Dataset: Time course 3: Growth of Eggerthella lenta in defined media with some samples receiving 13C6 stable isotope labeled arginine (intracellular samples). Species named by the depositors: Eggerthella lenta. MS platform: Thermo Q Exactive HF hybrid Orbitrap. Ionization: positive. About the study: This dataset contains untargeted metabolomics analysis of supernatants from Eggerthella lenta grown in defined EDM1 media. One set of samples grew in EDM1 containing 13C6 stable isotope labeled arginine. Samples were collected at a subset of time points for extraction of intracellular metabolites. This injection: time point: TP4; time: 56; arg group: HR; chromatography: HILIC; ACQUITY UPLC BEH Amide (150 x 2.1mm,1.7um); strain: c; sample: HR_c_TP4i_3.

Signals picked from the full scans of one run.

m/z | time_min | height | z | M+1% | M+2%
198.177 | 5.18 | 2.5e5 | - | - | -
196.159 | 5.18 | 2.1e5 | - | - | -
214.064 | 5.18 | 1.5e5 | - | - | -
214.052 | 5.18 | 8.3e4 | - | - | -
182.998 | 5.18 | 5.9e4 | - | - | -
214.129 | 5.18 | 5.8e4 | - | - | -
213.975 | 5.18 | 4.6e4 | - | - | -
140.967 | 5.18 | 4.1e4 | - | - | -
85.076 | 5.20 | 5.1e5 | - | - | -
213.208 | 5.20 | 9.8e4 | - | - | -
214.977 | 5.20 | 9.7e4 | - | - | -
214.123 | 5.20 | 7.5e4 | - | - | -
197.168 | 5.21 | 8.2e4 | - | - | -
78.042 | 5.21 | 5.5e4 | - | - | -
196.156 | 5.22 | 8.5e4 | - | - | -
213.197 | 5.22 | 7.1e4 | - | - | -
584.357 | 5.22 | 3.6e4 | - | - | -
182.976 | 5.23 | 1.6e5 | - | - | -
182.978 | 5.23 | 1.2e5 | - | - | -
182.968 | 5.23 | 5.0e4 | - | - | -
140.967 | 5.23 | 4.2e4 | - | - | -
313.929 | 5.23 | 4.2e4 | - | - | -
320.884 | 5.23 | 3.9e4 | - | - | -
110.060 | 5.23 | 3.8e4 | - | - | -
214.067 | 5.24 | 2.3e5 | - | - | -
100.932 | 5.24 | 1.7e5 | - | - | -
214.116 | 5.24 | 1.5e5 | - | - | -
196.222 | 5.24 | 7.2e4 | - | - | -
198.160 | 5.24 | 5.8e4 | - | - | -
254.223 | 5.24 | 5.4e4 | - | - | -
198.237 | 5.24 | 3.6e4 | - | - | -
255.207 | 5.25 | 4.7e4 | - | - | -
129.066 | 5.25 | 4.2e4 | - | - | -
542.701 | 5.25 | 4.0e4 | - | - | -
115.095 | 5.26 | 4.8e4 | - | - | -
73.065 | 5.27 | 3.6e5 | - | - | -
135.121 | 5.27 | 4.0e4 | - | - | -
99.014 | 5.28 | 1.2e5 | - | - | -
320.207 | 5.28 | 8.9e4 | - | - | -
158.035 | 5.28 | 4.9e4 | - | - | -
316.797 | 5.28 | 4.0e4 | - | - | -
159.973 | 5.28 | 3.8e4 | - | - | -
231.130 | 5.30 | 6.4e4 | - | - | -
277.860 | 5.30 | 6.1e4 | - | - | -
148.097 | 5.31 | 2.0e5 | - | - | -
215.105 | 5.31 | 1.2e5 | - | - | -
101.096 | 5.31 | 6.9e4 | - | - | -
87.044 | 5.31 | 4.9e4 | - | - | -
213.968 | 5.31 | 4.4e4 | - | - | -
77.037 | 5.33 | 8.7e4 | - | - | -
214.054 | 5.33 | 6.5e4 | - | - | -
148.043 | 5.33 | 6.1e4 | - | - | -
178.035 | 5.33 | 4.2e4 | - | - | -
215.035 | 5.33 | 4.1e4 | - | - | -
143.959 | 5.34 | 3.1e5 | - | - | -
214.144 | 5.34 | 2.1e5 | - | - | -
214.119 | 5.34 | 1.1e5 | - | - | -
198.196 | 5.34 | 8.4e4 | - | - | -
214.122 | 5.34 | 7.0e4 | - | - | -
140.967 | 5.34 | 4.4e4 | - | - | -
84.045 | 5.35 | 6.7e4 | - | - | -
111.985 | 5.35 | 4.6e4 | - | - | -
179.064 | 5.37 | 4.2e4 | - | - | -
74.108 | 5.37 | 4.1e4 | - | - | -
91.042 | 5.37 | 3.9e4 | - | - | -
133.927 | 5.37 | 3.7e4 | - | - | -
206.067 | 5.37 | 3.7e4 | - | - | -
302.197 | 5.38 | 1.5e5 | - | - | -
104.071 | 5.38 | 9.9e4 | - | - | -
96.961 | 5.38 | 7.5e4 | - | - | -
94.065 | 5.38 | 4.4e4 | - | - | -
145.097 | 5.39 | 1.1e5 | - | - | -
343.212 | 5.39 | 4.0e4 | - | - | -
258.170 | 5.40 | 5.2e5 | 1 | 11 | -
143.959 | 5.40 | 3.6e5 | - | - | -
214.112 | 5.40 | 2.3e5 | - | - | -
182.976 | 5.40 | 1.0e5 | - | - | -
214.116 | 5.40 | 6.9e4 | - | - | -
159.026 | 5.40 | 4.9e4 | - | - | -
404.816 | 5.40 | 4.6e4 | - | - | -
244.867 | 5.40 | 4.0e4 | - | - | -
128.082 | 5.40 | 3.9e4 | - | - | -
130.050 | 5.41 | 9.9e4 | - | - | -
223.054 | 5.41 | 4.7e4 | - | - | -
141.103 | 5.41 | 4.3e4 | - | - | -
150.059 | 5.42 | 1.4e5 | - | - | -
215.104 | 5.42 | 1.2e5 | - | - | -
585.375 | 5.42 | 4.7e4 | - | - | -
293.191 | 5.43 | 1.3e5 | 2 | 38 | -
127.073 | 5.43 | 9.6e4 | - | - | -
196.219 | 5.43 | 7.6e4 | - | - | -
76.039 | 5.43 | 7.3e4 | - | - | -
214.047 | 5.43 | 4.3e4 | - | - | -
227.220 | 5.43 | 4.2e4 | - | - | -
100.078 | 5.43 | 3.8e4 | - | - | -
214.148 | 5.44 | 3.4e5 | - | - | -
392.247 | 5.44 | 6.9e4 | - | - | -
126.055 | 5.44 | 4.5e4 | - | - | -
106.050 | 5.44 | 4.2e4 | - | - | -
196.180 | 5.46 | 2.1e5 | - | - | -
